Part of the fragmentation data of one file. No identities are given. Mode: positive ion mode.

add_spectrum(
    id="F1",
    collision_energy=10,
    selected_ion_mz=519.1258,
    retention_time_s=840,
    mass=[519.125, 494.786, 433.132, 361.099, 344.389, 318.747, 241.031, 234.054, 221.087, 184.114, 158.160, 155.031, 141.822, 141.005, 106.946, 71.932, 69.944],
    rel_int=[100, 2, 2, 2, 2, 2, 4, 2, 1, 1, 2, 2, 2, 2, 2, 2, 2]
)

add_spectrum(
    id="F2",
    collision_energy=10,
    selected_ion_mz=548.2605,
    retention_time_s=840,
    mass=[548.260, 518.562, 494.072, 432.932, 403.693, 372.148, 341.212, 341.133, 336.111, 304.201, 218.040, 145.181, 134.068, 90.995, 74.028, 53.018],
    rel_int=[100, 3, 3, 3, 3, 5, 3, 3, 3, 4, 4, 3, 3, 2, 3, 3]
)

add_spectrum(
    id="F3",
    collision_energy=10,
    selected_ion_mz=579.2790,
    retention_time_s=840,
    mass=[579.279, 533.604, 526.499, 512.231, 474.201, 460.220, 426.777, 277.320, 240.048, 213.920, 209.092, 178.215, 157.044, 95.889, 89.116],
    rel_int=[100, 4, 3, 4, 4, 14, 4, 4, 4, 4, 4, 6, 4, 4, 4]
)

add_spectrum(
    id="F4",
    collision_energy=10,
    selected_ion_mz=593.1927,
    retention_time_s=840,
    mass=[593.192, 514.712, 479.855, 379.741, 375.917, 353.311, 281.722, 237.065, 178.229, 170.165, 95.976, 91.088],
    rel_int=[100, 2, 2, 2, 2, 2, 2, 2, 2, 2, 2, 2]
)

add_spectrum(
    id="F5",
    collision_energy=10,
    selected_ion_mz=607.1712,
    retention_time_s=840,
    mass=[607.171, 460.122, 443.329, 395.265, 347.672, 325.381, 325.359, 258.863, 213.124, 129.928],
    rel_int=[100, 6, 5, 6, 3, 4, 5, 5, 8, 3]
)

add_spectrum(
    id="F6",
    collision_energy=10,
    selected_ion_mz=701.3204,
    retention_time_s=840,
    mass=[701.320, 525.286, 503.157, 445.805, 362.858, 297.860, 219.827, 201.823, 115.077, 92.948, 92.867],
    rel_int=[100, 8, 3, 3, 3, 3, 3, 3, 3, 3, 3]
)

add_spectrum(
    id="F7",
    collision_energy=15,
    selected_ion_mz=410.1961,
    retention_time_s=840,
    mass=[410.196, 402.026, 392.108, 387.043, 369.034, 364.119, 332.330, 235.096, 234.115, 232.996, 220.785, 216.105, 181.122, 108.047, 58.900],
    rel_int=[100, 2, 2, 9, 4, 2, 2, 3, 9, 3, 2, 4, 2, 2, 1]
)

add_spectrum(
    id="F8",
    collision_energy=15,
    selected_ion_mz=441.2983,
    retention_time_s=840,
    mass=[441.298, 420.849, 400.957, 325.266, 323.734, 265.144, 265.106, 257.264, 204.196, 165.056, 84.059, 60.968, 56.915],
    rel_int=[100, 2, 3, 2, 3, 3, 8, 3, 3, 2, 2, 1, 3]
)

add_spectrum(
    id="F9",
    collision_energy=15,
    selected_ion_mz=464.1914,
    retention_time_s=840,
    mass=[464.193, 447.435, 389.123, 376.932, 356.920, 342.670, 288.180, 288.124, 258.733, 213.091, 190.896, 178.227, 55.904],
    rel_int=[5, 3, 100, 3, 3, 3, 10, 8, 3, 25, 3, 6, 2]
)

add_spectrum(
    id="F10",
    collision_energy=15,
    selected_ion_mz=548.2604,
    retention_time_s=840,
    mass=[548.260, 495.672, 480.065, 472.651, 466.885, 432.997, 354.173, 304.712, 290.799, 289.725, 260.976, 250.947, 51.951],
    rel_int=[100, 2, 3, 2, 2, 3, 3, 2, 3, 2, 3, 3, 2]
)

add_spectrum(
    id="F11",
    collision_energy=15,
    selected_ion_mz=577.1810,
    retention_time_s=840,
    mass=[577.180, 532.123, 401.150, 178.031],
    rel_int=[100, 4, 8, 11]
)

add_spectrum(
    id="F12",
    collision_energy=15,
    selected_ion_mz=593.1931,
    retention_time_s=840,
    mass=[593.192, 575.178, 566.110, 549.200, 532.199, 517.175, 497.071, 439.153, 355.413, 341.953, 292.804, 247.026, 240.989, 228.845, 183.182, 176.082, 166.003, 96.947, 90.868],
    rel_int=[100, 2, 2, 4, 8, 3, 2, 6, 1, 1, 2, 2, 2, 1, 1, 7, 1, 2, 2]
)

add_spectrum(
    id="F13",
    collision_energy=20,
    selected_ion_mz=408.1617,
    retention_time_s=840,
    mass=[375.663, 341.058, 282.339, 262.094, 233.117, 233.077, 229.836, 211.091, 210.979, 210.088, 189.214, 158.103, 115.868, 54.067, 53.997],
    rel_int=[29, 36, 30, 44, 64, 100, 35, 55, 28, 89, 38, 26, 27, 17, 29]
)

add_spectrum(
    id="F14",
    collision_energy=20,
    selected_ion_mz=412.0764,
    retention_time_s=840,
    mass=[412.074, 410.047, 407.473, 394.076, 376.063, 368.347, 352.086, 350.128, 343.801, 342.801, 332.117, 277.103, 268.179, 236.068, 236.053, 230.097, 228.076, 219.080, 215.775, 171.076],
    rel_int=[100, 3, 4, 7, 9, 3, 3, 29, 6, 6, 7, 3, 3, 2, 7, 3, 3, 5, 2, 7]
)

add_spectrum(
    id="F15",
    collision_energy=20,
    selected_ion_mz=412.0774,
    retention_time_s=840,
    mass=[412.074, 394.075, 376.065, 374.117, 350.128, 350.106, 344.808, 332.117, 304.011, 293.828, 272.986, 247.075, 239.170, 236.127, 236.092, 236.053, 219.101, 219.079, 171.077, 167.916, 123.156, 55.021],
    rel_int=[100, 26, 16, 3, 26, 2, 2, 11, 3, 2, 2, 4, 3, 3, 6, 15, 2, 7, 6, 2, 3, 1]
)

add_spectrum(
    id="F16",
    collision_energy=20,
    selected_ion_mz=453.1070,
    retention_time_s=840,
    mass=[453.107, 435.097, 411.060, 410.826, 393.085, 392.815, 373.096, 364.078, 363.074, 349.095, 337.095, 323.079, 319.084, 313.095, 305.069, 296.088, 295.084, 278.135, 277.139, 277.104, 277.073, 253.037],
    rel_int=[7, 6, 4, 3, 14, 5, 4, 3, 35, 4, 10, 3, 5, 7, 3, 8, 100, 4, 12, 4, 22, 4]
)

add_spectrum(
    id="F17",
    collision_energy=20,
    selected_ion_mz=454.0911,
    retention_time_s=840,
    mass=[454.090, 431.087, 430.084, 413.078, 404.653, 356.043, 296.070, 278.175, 278.157, 278.141, 277.155, 234.754, 221.056, 210.087, 205.166, 198.022, 178.215, 177.066, 135.045, 99.055],
    rel_int=[18, 19, 4, 32, 4, 10, 100, 4, 12, 6, 6, 4, 4, 3, 3, 34, 5, 4, 4, 34]
)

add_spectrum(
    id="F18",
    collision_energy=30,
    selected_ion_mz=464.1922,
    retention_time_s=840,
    mass=[389.123, 288.124, 213.091],
    rel_int=[31, 2, 100]
)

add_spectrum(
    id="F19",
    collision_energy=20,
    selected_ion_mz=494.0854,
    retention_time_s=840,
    mass=[494.085, 481.252, 476.020, 408.167, 400.242, 324.785, 318.103, 318.052, 317.100, 296.936, 208.961, 141.919, 138.028, 83.865],
    rel_int=[99, 3, 3, 4, 3, 2, 19, 100, 8, 3, 3, 2, 3, 3]
)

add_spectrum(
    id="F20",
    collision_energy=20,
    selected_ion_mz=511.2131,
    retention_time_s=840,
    mass=[511.215, 469.167, 410.413, 409.853, 402.359, 349.338, 344.192, 256.775, 212.831, 202.028, 181.073, 114.148],
    rel_int=[100, 3, 2, 2, 2, 3, 2, 1, 1, 3, 1, 1]
)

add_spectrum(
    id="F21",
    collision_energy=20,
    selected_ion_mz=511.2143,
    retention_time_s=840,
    mass=[511.213, 501.031, 423.035, 407.714, 393.983, 353.031, 296.873, 271.841, 268.937, 262.824, 246.904, 147.142, 114.066, 98.108],
    rel_int=[100, 6, 8, 6, 6, 11, 6, 4, 6, 3, 4, 3, 6, 6]
)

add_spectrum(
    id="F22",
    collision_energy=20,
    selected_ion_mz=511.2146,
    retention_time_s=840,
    mass=[511.213, 495.216, 335.148, 335.112, 291.948, 190.812, 178.227, 144.168, 113.010, 98.093, 68.995],
    rel_int=[100, 2, 4, 3, 2, 2, 4, 2, 1, 2, 3]
)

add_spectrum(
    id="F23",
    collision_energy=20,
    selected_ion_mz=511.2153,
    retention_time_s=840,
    mass=[511.213, 467.091, 380.978, 354.962, 335.147, 328.866, 286.949, 250.103, 172.161, 156.139, 120.870, 102.130, 97.973],
    rel_int=[100, 2, 2, 2, 5, 2, 2, 2, 2, 2, 2, 2, 2]
)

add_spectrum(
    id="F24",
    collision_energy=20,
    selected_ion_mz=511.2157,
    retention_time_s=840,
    mass=[511.213, 504.217, 483.375, 476.816, 466.152, 452.075, 443.056, 421.776, 384.424, 368.120, 335.146, 317.751, 196.897, 178.226, 115.127, 110.979, 73.929, 71.033, 59.939],
    rel_int=[100, 2, 2, 2, 2, 2, 1, 2, 1, 2, 2, 2, 1, 5, 2, 1, 2, 1, 1]
)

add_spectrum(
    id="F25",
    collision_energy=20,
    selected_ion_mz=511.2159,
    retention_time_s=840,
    mass=[511.215, 488.795, 426.788, 335.148, 331.276, 306.993, 247.084, 84.947, 59.075],
    rel_int=[100, 4, 4, 5, 4, 3, 5, 2, 5]
)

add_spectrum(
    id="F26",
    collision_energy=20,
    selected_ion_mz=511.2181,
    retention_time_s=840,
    mass=[511.214, 492.992, 448.650, 386.472, 360.387, 340.871, 339.682, 335.145, 329.178, 290.005, 265.216, 234.257, 222.013, 185.236, 160.869, 145.096, 117.084, 111.998, 78.886, 56.017],
    rel_int=[100, 2, 2, 2, 1, 1, 2, 2, 1, 1, 2, 2, 2, 1, 2, 2, 2, 2, 1, 1]
)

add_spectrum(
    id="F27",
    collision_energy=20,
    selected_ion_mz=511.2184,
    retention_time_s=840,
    mass=[511.215, 478.512, 356.039, 336.045, 195.773, 127.141],
    rel_int=[100, 2, 2, 2, 2, 2]
)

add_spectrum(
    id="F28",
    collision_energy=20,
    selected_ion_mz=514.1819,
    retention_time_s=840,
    mass=[514.182, 412.391, 410.373, 399.403, 347.921, 338.150, 333.978, 332.316, 260.737, 241.923, 222.072, 191.213],
    rel_int=[67, 2, 2, 2, 2, 100, 2, 2, 2, 2, 2, 2]
)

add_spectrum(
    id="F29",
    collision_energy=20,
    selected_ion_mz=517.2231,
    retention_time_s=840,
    mass=[517.223, 462.723, 448.093, 406.499, 204.891, 177.031, 138.032, 137.001, 119.871, 99.052, 82.005],
    rel_int=[100, 3, 3, 3, 2, 3, 3, 2, 3, 3, 2]
)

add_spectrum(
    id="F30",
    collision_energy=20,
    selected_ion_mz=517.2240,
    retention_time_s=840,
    mass=[517.224, 506.984, 465.152, 448.885, 424.452, 415.182, 412.444, 351.204, 324.803, 275.091, 265.230, 227.783, 226.220, 178.229, 164.995, 137.864, 91.090, 67.051, 58.914, 57.982],
    rel_int=[100, 1, 1, 1, 1, 1, 1, 1, 1, 1, 1, 1, 1, 2, 1, 1, 1, 1, 1, 1]
)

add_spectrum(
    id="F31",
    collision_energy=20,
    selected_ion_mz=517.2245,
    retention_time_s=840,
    mass=[517.224, 442.230, 431.827, 426.900, 370.758, 310.997, 279.749, 252.935, 212.248, 182.877, 156.113, 153.098, 150.947],
    rel_int=[100, 1, 1, 1, 1, 1, 1, 1, 1, 1, 1, 1, 1]
)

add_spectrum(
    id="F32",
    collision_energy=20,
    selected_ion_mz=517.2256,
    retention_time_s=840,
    mass=[517.224, 452.652, 450.499, 447.750, 362.193, 282.042, 273.742, 194.150, 181.951, 158.055, 139.051, 107.057, 105.124, 79.936, 53.926, 51.929],
    rel_int=[100, 1, 2, 2, 1, 2, 1, 2, 1, 2, 1, 1, 1, 1, 2, 1]
)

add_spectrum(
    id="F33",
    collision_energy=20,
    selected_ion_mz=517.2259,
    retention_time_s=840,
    mass=[517.224, 498.808, 315.925, 297.789, 290.754, 167.184, 164.878, 94.936],
    rel_int=[100, 3, 3, 2, 3, 3, 3, 2]
)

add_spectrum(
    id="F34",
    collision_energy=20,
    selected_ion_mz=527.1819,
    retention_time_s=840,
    mass=[527.180, 461.457, 309.186, 263.871, 232.749, 178.226, 63.052],
    rel_int=[100, 6, 5, 7, 6, 6, 5]
)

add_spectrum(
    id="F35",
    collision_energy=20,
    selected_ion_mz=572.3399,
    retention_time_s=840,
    mass=[472.314, 459.279, 438.114, 309.380, 304.177, 292.288, 277.121, 114.066],
    rel_int=[2, 3, 2, 2, 3, 2, 2, 100]
)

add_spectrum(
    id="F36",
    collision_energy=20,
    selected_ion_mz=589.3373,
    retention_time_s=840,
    mass=[178.226, 117.085, 114.066],
    rel_int=[2, 100, 2]
)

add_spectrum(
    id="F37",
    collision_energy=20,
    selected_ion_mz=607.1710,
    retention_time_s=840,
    mass=[607.170, 597.186, 579.176, 561.166, 554.844, 519.156, 501.144, 477.144, 473.150, 459.172, 459.134, 445.155, 441.123, 427.143, 395.266, 367.272, 323.015, 312.193, 296.197, 213.124, 178.226, 122.949],
    rel_int=[42, 6, 51, 9, 4, 9, 63, 29, 7, 4, 100, 13, 22, 7, 36, 5, 3, 4, 13, 52, 7, 3]
)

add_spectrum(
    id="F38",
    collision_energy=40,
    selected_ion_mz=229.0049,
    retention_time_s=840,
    mass=[190.934, 182.999, 168.972, 158.988, 155.086, 140.977, 116.966, 115.982, 95.086, 91.054, 84.960, 81.070, 70.065, 56.965],
    rel_int=[2, 3, 5, 100, 2, 6, 7, 11, 3, 3, 2, 3, 2, 3]
)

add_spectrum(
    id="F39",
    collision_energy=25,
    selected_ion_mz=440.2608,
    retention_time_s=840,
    mass=[411.849, 398.929, 395.068, 357.087, 339.076, 311.081, 301.096, 282.026, 265.141, 264.123, 234.947, 168.148, 120.158, 114.067, 95.977, 77.090, 70.065, 53.972],
    rel_int=[4, 4, 6, 5, 18, 13, 6, 5, 4, 5, 4, 4, 4, 100, 5, 3, 4, 2]
)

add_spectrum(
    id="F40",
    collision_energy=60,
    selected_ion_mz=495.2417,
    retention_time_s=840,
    mass=[495.242, 437.236, 393.209, 246.149],
    rel_int=[5, 100, 3, 2]
)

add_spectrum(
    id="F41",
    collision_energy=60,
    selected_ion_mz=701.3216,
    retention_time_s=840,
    mass=[699.217, 672.537, 628.870, 525.288, 405.975, 392.879, 368.849, 366.792, 324.281, 201.849, 140.959, 123.031, 109.891, 59.900],
    rel_int=[7, 5, 6, 100, 6, 5, 6, 6, 5, 6, 6, 4, 6, 6]
)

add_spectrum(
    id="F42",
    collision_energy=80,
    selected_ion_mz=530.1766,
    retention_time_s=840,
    mass=[252.040, 208.014, 205.998, 196.014, 181.998, 179.983, 178.003, 163.988, 161.972, 160.974, 153.967, 151.988, 137.972, 136.974, 135.957, 134.959, 133.977, 121.977, 119.972, 119.962, 93.946, 91.967],
    rel_int=[20, 33, 30, 8, 44, 50, 8, 38, 29, 8, 26, 9, 26, 6, 100, 17, 17, 7, 8, 11, 7, 11]
)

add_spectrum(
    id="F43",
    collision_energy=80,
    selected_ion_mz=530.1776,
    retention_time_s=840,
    mass=[252.041, 208.014, 205.998, 181.998, 179.983, 178.004, 163.988, 161.972, 160.974, 153.967, 151.988, 149.972, 137.972, 135.957, 134.959, 133.977, 121.977, 119.962, 117.946, 91.967, 73.956, 56.965],
    rel_int=[11, 27, 26, 46, 43, 7, 42, 26, 7, 17, 7, 6, 17, 100, 18, 16, 7, 13, 7, 8, 9, 6]
)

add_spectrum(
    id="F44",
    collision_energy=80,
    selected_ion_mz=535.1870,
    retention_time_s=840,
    mass=[187.008, 171.012, 168.997, 160.992, 156.998, 154.982, 142.982, 140.966, 139.982, 138.987, 130.982, 124.957, 116.966, 103.039, 98.956, 80.945, 63.942, 56.965],
    rel_int=[19, 2, 18, 4, 32, 5, 69, 3, 4, 5, 12, 2, 100, 3, 12, 11, 2, 2]
)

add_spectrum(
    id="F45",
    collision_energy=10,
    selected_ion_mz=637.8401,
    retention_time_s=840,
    mass=[637.840, 607.969, 572.314, 571.813, 460.822, 448.414, 444.246, 353.953, 345.213, 319.904, 289.358, 274.873, 246.145, 218.243, 190.171, 133.061, 121.046, 62.089],
    rel_int=[100, 3, 6, 12, 2, 3, 5, 3, 6, 3, 3, 3, 15, 4, 3, 14, 2, 2]
)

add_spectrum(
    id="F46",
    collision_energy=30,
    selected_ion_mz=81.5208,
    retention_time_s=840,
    mass=[79.055, 74.976, 63.943, 56.965, 53.039],
    rel_int=[3, 2, 9, 100, 3]
)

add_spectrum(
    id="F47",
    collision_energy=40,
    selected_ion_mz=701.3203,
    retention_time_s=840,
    mass=[525.288],
    rel_int=[100]
)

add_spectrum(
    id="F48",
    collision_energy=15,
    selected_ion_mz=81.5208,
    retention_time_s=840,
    mass=[79.054, 79.018, 74.976, 70.013, 63.943, 56.965, 53.039],
    rel_int=[5, 28, 2, 12, 3, 100, 3]
)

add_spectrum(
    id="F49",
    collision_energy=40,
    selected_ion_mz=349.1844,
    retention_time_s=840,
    mass=[349.184, 296.960, 291.887, 278.949, 264.955, 252.969, 246.944, 230.011, 228.933, 218.950, 211.028, 202.954, 200.938, 190.954, 178.225, 176.938, 172.944, 147.051, 134.997, 116.986, 98.976, 93.995],
    rel_int=[100, 6, 2, 5, 3, 3, 11, 2, 7, 3, 3, 2, 3, 2, 3, 3, 3, 2, 2, 2, 2, 2]
)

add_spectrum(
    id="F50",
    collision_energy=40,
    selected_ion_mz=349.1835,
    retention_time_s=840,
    mass=[349.183, 280.002, 256.294, 225.043, 222.789, 191.089, 178.227, 173.078, 118.970, 103.943, 100.938, 86.941, 86.890, 84.960, 84.081, 78.022, 56.965],
    rel_int=[100, 1, 1, 1, 1, 1, 5, 1, 1, 1, 1, 1, 1, 2, 2, 1, 1]
)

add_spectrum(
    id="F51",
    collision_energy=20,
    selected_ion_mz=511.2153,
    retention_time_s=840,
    mass=[511.214],
    rel_int=[100]
)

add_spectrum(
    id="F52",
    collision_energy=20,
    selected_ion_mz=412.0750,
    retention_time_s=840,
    mass=[412.074, 394.075, 376.064, 350.128, 348.112, 332.117, 247.075, 236.128, 236.092, 236.053, 219.080, 178.226, 171.077, 166.086],
    rel_int=[100, 19, 13, 30, 2, 10, 4, 2, 4, 10, 8, 1, 7, 3]
)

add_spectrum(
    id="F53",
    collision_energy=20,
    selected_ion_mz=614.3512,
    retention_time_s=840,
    mass=[614.351, 596.341, 510.292, 500.309, 495.293, 478.266, 467.298, 450.272, 387.224, 382.209, 381.250, 369.213, 330.203, 296.161, 285.156, 268.166, 240.171, 228.134, 211.144, 200.139, 183.149, 155.082],
    rel_int=[33, 3, 7, 6, 30, 15, 12, 6, 100, 5, 2, 3, 88, 2, 10, 32, 7, 12, 12, 4, 7, 4]
)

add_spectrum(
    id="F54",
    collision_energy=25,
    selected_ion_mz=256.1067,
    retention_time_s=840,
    mass=[256.107, 234.094, 233.070, 232.928, 227.104, 225.088, 218.099, 212.081, 205.091, 203.075, 196.086, 190.068, 183.078, 181.062, 174.072, 168.054, 161.065, 159.049, 152.059, 146.041, 139.052, 89.060],
    rel_int=[47, 13, 4, 4, 69, 9, 11, 8, 100, 24, 29, 3, 73, 32, 31, 20, 48, 24, 12, 17, 12, 5]
)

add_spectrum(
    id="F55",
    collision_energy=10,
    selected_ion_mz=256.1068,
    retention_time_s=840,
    mass=[256.107, 239.149, 234.094, 232.928, 227.104, 225.089, 214.918, 205.091, 203.075, 183.078, 161.065],
    rel_int=[100, 2, 1, 1, 2, 1, 1, 3, 1, 1, 1]
)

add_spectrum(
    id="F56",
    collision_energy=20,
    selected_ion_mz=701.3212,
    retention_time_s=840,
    mass=[701.320, 525.289],
    rel_int=[21, 100]
)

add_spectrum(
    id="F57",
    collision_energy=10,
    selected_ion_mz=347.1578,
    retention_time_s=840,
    mass=[347.203, 347.158, 346.258, 346.147],
    rel_int=[1, 100, 1, 1]
)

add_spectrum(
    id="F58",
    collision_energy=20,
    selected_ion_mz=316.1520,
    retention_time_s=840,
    mass=[316.152, 270.194, 269.910, 251.899, 233.888, 232.928, 223.904, 214.918, 188.115, 188.071, 187.112],
    rel_int=[100, 1, 5, 8, 2, 2, 1, 1, 1, 1, 1]
)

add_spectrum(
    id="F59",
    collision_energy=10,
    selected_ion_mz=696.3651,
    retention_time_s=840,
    mass=[696.365, 503.306, 177.112, 133.086, 89.059],
    rel_int=[48, 100, 2, 4, 2]
)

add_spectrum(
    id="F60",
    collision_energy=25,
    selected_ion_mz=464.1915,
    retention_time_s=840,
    mass=[390.126, 389.123, 214.094, 213.091],
    rel_int=[6, 69, 6, 100]
)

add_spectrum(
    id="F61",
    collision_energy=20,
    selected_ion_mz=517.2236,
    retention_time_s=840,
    mass=[517.223],
    rel_int=[100]
)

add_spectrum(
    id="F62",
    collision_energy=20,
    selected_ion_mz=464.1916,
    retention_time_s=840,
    mass=[390.126, 389.123, 214.094, 213.091],
    rel_int=[9, 100, 3, 50]
)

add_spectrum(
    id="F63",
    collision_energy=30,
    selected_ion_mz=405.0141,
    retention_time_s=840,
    mass=[317.073, 302.011, 290.011, 289.003, 273.008, 269.013, 258.021, 257.013, 248.969, 248.000, 246.021, 245.013, 242.997, 237.008, 229.141, 205.018, 204.010, 203.003, 201.995, 174.968, 157.965, 130.064],
    rel_int=[20, 14, 46, 25, 41, 32, 15, 16, 20, 17, 29, 46, 29, 19, 18, 15, 17, 26, 23, 14, 16, 100]
)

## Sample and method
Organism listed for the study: Homo sapiens
Dataset: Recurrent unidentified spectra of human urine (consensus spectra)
